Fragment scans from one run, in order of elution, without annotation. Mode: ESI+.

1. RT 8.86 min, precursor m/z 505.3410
strong (>30%): 505.3345
medium (5-30%): 71.0887 129.9892 135.0015 144.0824 164.1519 184.8794 212.1102 229.1348 286.1104 305.9900 343.1394 350.4221 352.1118 360.2287 383.9710 390.4722 397.1232 417.2504 430.5181 465.3153 477.3721 495.8636 501.3743 502.4251 503.3142 503.4016 503.4419

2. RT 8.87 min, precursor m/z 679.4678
strong (>30%): 677.4528 679.4579
medium (5-30%): 108.0851 135.0085 158.9592 200.8631 216.9199 267.1814 306.8994 309.7055 335.1857 337.8546 340.2881 382.3192 398.2940 495.2566 495.3363 496.2714 524.3826 532.3795 563.0013 571.4909 662.6037 670.9601 676.4583 677.3732 677.5231 677.7876

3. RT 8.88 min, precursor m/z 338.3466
strong (>30%): 51.9611 77.0694 95.0910 102.0151 107.0470 109.1077 111.1168 116.1103 121.0997 125.0968 128.1060 129.0652 156.1757 163.1406 177.1627 182.1914 200.1968 210.1238 213.1930 228.2351 229.1200 240.0937 242.2449 242.8059 256.2607 308.2470 321.3150 336.2290

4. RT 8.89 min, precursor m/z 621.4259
strong (>30%): 107.9673 158.9763 190.8811 216.1089 221.0756 226.9456 226.9638 239.9549 304.1341 311.2946 342.1487 343.0734 344.1285 394.1980 409.1395 454.2347 455.2183 459.9578 481.2550 524.8760 543.9689 553.3907 604.8806 618.6936 618.9412 619.4007 619.7832 619.8228

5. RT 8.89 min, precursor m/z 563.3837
strong (>30%): 53.0136 90.9716 121.0997 145.0230 145.9737 149.1286 158.9673 185.1151 216.9260 226.9470 258.1535 273.1485 317.8212 325.2155 338.2136 357.1382 375.8870 412.2815 414.9044 430.2874 453.2172 479.9373 494.2611 517.7593 560.3860 561.4028 561.5059 561.6710

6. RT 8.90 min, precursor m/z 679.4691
strong (>30%): 77.0519 129.9871 158.9713 166.9073 185.8985 186.1238 214.1793 287.1553 306.1087 345.1705 378.3373 449.5216 476.3122 509.2943 603.3934 631.4367 633.4638 643.4310 648.9608 654.8962 655.0847 658.5634 661.4318 661.5751 676.4626 677.1253 677.4556 677.5190

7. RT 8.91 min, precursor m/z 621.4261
strong (>30%): 621.4236
medium (5-30%): 122.8604 135.0063 184.8878 226.9565 249.1643 280.0999 312.2997 314.1772 340.3698 352.8111 387.2349 398.1437 407.1292 410.1305 453.4504 459.8427 475.3702 511.2857 566.3552 566.5968 573.3488 580.4331 584.4197 604.1662 611.8957 614.0786 619.4040

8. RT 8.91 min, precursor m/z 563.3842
strong (>30%): 563.3782
medium (5-30%): 55.0116 122.0961 158.9650 175.1630 175.9594 184.8823 188.1823 201.0637 226.9504 267.7741 290.9926 293.9539 310.3192 314.2019 357.1536 366.3289 382.2614 388.2068 474.8539 475.4092 492.7005 514.2963 518.3529 532.3298 545.5252 561.3738 561.4038

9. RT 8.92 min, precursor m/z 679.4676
strong (>30%): 108.0790 167.1079 168.9966 177.0170 224.1255 226.9561 231.1006 238.0105 239.0925 246.1731 264.0387 307.1160 320.8602 360.3236 376.1688 385.1854 437.2845 495.2679 552.3566 570.9019 658.0682 665.4562 671.4354 673.0402 673.5515 675.4468 677.4114 677.4701

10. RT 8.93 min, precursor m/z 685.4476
strong (>30%): 683.4079 685.4383
medium (5-30%): 131.1035 132.9857 158.9636 227.2018 243.9483 247.0542 250.8728 265.9596 271.1684 273.1318 322.2716 333.2211 341.0302 358.0562 411.1181 416.9700 418.3123 440.1438 442.9207 496.3158 499.3133 518.0080 526.3535 610.7485 639.4030 681.4716

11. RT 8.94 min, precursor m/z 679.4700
strong (>30%): 107.9693 129.9915 133.9008 144.8767 199.0901 211.9422 285.0241 320.8667 338.9348 405.2434 408.2579 439.1888 447.2960 493.2302 494.2739 501.7890 529.8478 549.3198 551.3200 582.4001 597.3410 600.0876 616.7935 630.6512 631.4661 635.3983 677.4393 677.9588

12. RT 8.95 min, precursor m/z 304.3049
strong (>30%): 212.2367
medium (5-30%): 90.9581 90.9999 91.0436 91.0569 93.0715 107.0714 117.0707 147.1033 148.1189 156.0609 160.0694 160.9999 165.0607 176.9081 179.0561 184.1087 185.1147 196.9641 199.1263 211.1372 212.0636 213.2399 247.1290 275.1647 276.0237 277.1557 302.1997

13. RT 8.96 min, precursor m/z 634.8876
strong (>30%): 129.9823 158.9669 226.9536 446.8072 601.5552
medium (5-30%): 199.1263 203.1457 205.0935 210.1262 243.1962 252.8941 259.9211 259.9436 265.9625 304.9705 362.9342 449.2843 492.3199 497.2600 579.3869 589.4039 593.4755 610.4083 623.2451 629.3565 631.4622 632.5811 633.0868

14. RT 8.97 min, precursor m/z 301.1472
strong (>30%): 91.0534 121.9727 157.0945 197.1233 212.1082 212.2387 242.1948 253.0428
medium (5-30%): 114.1008 120.0831 145.0754 159.1918 170.1028 184.1168 185.1178 198.1361 204.1682 210.1291 214.1205 214.1584 225.1153 240.2395 242.8270 244.1220 273.1314 284.1389 299.1455 299.2113

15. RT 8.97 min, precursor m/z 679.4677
strong (>30%): 551.3300 677.4433 677.4914 677.9319 679.4625
medium (5-30%): 132.9924 135.0047 158.9685 167.0484 233.1042 270.9700 272.9802 283.9361 302.2066 321.3179 352.7915 383.1443 439.1916 440.1933 495.2579 496.2841 502.8812 531.0389 544.7153 552.3380 572.5518 656.9694 673.9631

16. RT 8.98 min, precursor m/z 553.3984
strong (>30%): 313.1805 553.3909
medium (5-30%): 63.9080 71.9842 100.0106 112.8773 122.8688 129.9916 143.0830 146.9995 158.9637 208.1602 213.0239 215.0767 218.8349 267.1943 301.1280 309.1414 311.2024 313.3619 314.1832 315.1818 320.8648 351.7342 476.9713 550.6326 551.3701 551.6404

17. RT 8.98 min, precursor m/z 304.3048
strong (>30%): 91.0547 212.2368 213.2410 304.3024
medium (5-30%): 91.0413 92.0604 93.1253 107.0858 134.0848 156.0683 157.0869 158.0938 160.1071 168.9857 173.1035 190.1224 199.1402 203.0888 204.1368 204.1794 224.9599 242.1017 244.1623 257.1146 270.1888 273.1396 275.1645 288.1976

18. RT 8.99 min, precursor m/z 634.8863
strong (>30%): 226.9507
medium (5-30%): 105.0055 130.0004 132.9832 147.0767 158.9658 163.1485 184.8872 184.9792 226.8535 252.8718 259.0746 270.9778 313.1893 344.7592 347.1284 367.1168 381.2958 447.9183 452.0938 497.2731 553.3845 572.0896 594.5559 622.4351 632.4401 632.8561 633.0263

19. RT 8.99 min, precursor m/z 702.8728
strong (>30%): 158.9657 226.9504
medium (5-30%): 122.0979 147.1057 173.0747 185.8899 197.9820 227.9519 228.9507 294.9325 313.3020 335.2107 349.1634 358.3757 362.8771 370.8902 413.1942 430.9098 437.1501 437.2499 525.3674 553.3865 645.3440 646.4265 654.4208 699.4531 699.9914 701.0824

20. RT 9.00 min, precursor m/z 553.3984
strong (>30%): 313.1811
medium (5-30%): 263.1968 314.1824 315.1802
weak (<5%): 115.0745 123.0411 126.0507 127.9549 133.1050 140.0568 142.0541 144.9888 182.1562 213.8412 239.1998 264.1986 270.1368 298.3474 303.9358 312.1743 331.1869 369.2214 381.3506 498.2071 550.6326 551.3528 551.4532 551.6307

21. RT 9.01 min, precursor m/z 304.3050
strong (>30%): 91.0549 212.2400
medium (5-30%): 47.9389 64.0195 145.0803 158.1026 158.9660 167.9268 178.8246 179.0056 183.0868 184.1035 198.1251 200.1050 212.1507 213.2379 221.1111 229.1708 231.1183 244.1098 246.1508 247.1135 275.1615 277.1592 301.8679 302.1411 302.2414 302.2968

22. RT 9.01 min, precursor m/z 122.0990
strong (>30%): 67.9394 72.9925 89.0361 92.0491 106.0674 107.0754 108.0785 120.0832 122.0981
medium (5-30%): 107.1436

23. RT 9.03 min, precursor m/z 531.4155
strong (>30%): 105.0015
medium (5-30%): 64.9689 88.0716 106.0033 106.9974 109.1013 111.1209 127.0628 155.0855 161.0607 170.1158 177.0229 188.1246 205.1906 226.9545 227.9643 244.1409 318.1792 343.1946 345.2144 361.2379 410.1661 491.3287 491.3752 493.3449 529.3743 529.4132 529.7697

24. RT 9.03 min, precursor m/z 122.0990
strong (>30%): 107.0720 122.0973
medium (5-30%): 83.0663 90.0966 91.0418 92.0510 103.0529 106.0670 108.0768

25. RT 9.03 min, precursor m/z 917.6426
strong (>30%): 115.0467 166.0237 215.1107 226.9479 241.0838 243.1076 262.1401 270.0878 271.0940 287.0923 288.1013 303.0413 305.0988 321.9248 333.0889 411.9658 417.2462 530.1637 566.9702 666.0354 671.4086 677.9740 745.4813 789.9615 815.7921 857.6179 858.6147 914.4069

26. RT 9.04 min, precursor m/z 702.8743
strong (>30%): 158.9639 226.9512
medium (5-30%): 123.9413 129.9869 133.1027 141.0525 144.0824 169.1360 185.8956 200.1388 200.8603 207.1366 260.0369 289.1414 294.9404 295.0942 307.3213 354.1313 383.8227 394.8300 513.2444 581.3340 661.4431 663.8542 670.9496 695.2986 700.1667 700.5038

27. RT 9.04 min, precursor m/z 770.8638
strong (>30%): 158.9660 226.9490 265.9639 362.9292
medium (5-30%): 108.0809 129.9963 135.0096 154.1055 164.0677 208.1318 216.9241 227.0067 227.1847 236.9918 265.1357 267.9789 298.0178 306.8993 320.8635 330.2918 364.8138 373.2248 431.8901 468.3226 531.3696 677.0778 767.5206 769.1708

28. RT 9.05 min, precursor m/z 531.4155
strong (>30%): 67.9345 97.0102 105.0003 140.1440 158.9626 175.1497 195.0334 226.9498 274.1227 342.1226 345.1997 431.2205 472.3758 487.3206 491.3282 492.3333 493.3455 511.1006 529.3501 529.4172 529.4656
medium (5-30%): 93.9416 276.7950 278.2207 293.1692 330.2124 333.3809 344.8522

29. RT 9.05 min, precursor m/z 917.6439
strong (>30%): 226.9546 321.9251 351.1089 677.9899 746.4861 789.9843 917.6360
medium (5-30%): 135.0501 158.9663 218.9119 240.8836 257.1565 259.1050 259.1359 269.0802 305.1067 311.1230 323.1260 334.1081 565.9675 616.3740 621.3493 641.4428 745.4905 807.5593 857.6090 858.6342 915.6640

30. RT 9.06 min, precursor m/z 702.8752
strong (>30%): 158.9639 226.9535
medium (5-30%): 118.9866 129.9870 162.1081 173.0802 175.9909 178.8460 184.8902 216.9170 226.9168 252.8754 265.9606 268.8497 306.1746 430.9312 434.8807 445.1140 453.2465 464.7462 569.3607 633.4232 635.8849 645.3553 671.4656 695.6768 698.9615 699.9842

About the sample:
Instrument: maXis
Preparation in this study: Stock compounds (10 mM DMSO) pooled per row into methanol, diluted to 10 µM; Kinetex C18 column, 7 min water-acetonitrile gradient with 0.1% formic acid; Bruker maXis qTOF, positive ESI, data-dependent MS/MS.
Dose: 10 µM
Extract: methanol
Run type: standard
Project: NIH Pharmacologically Active Library
Accession: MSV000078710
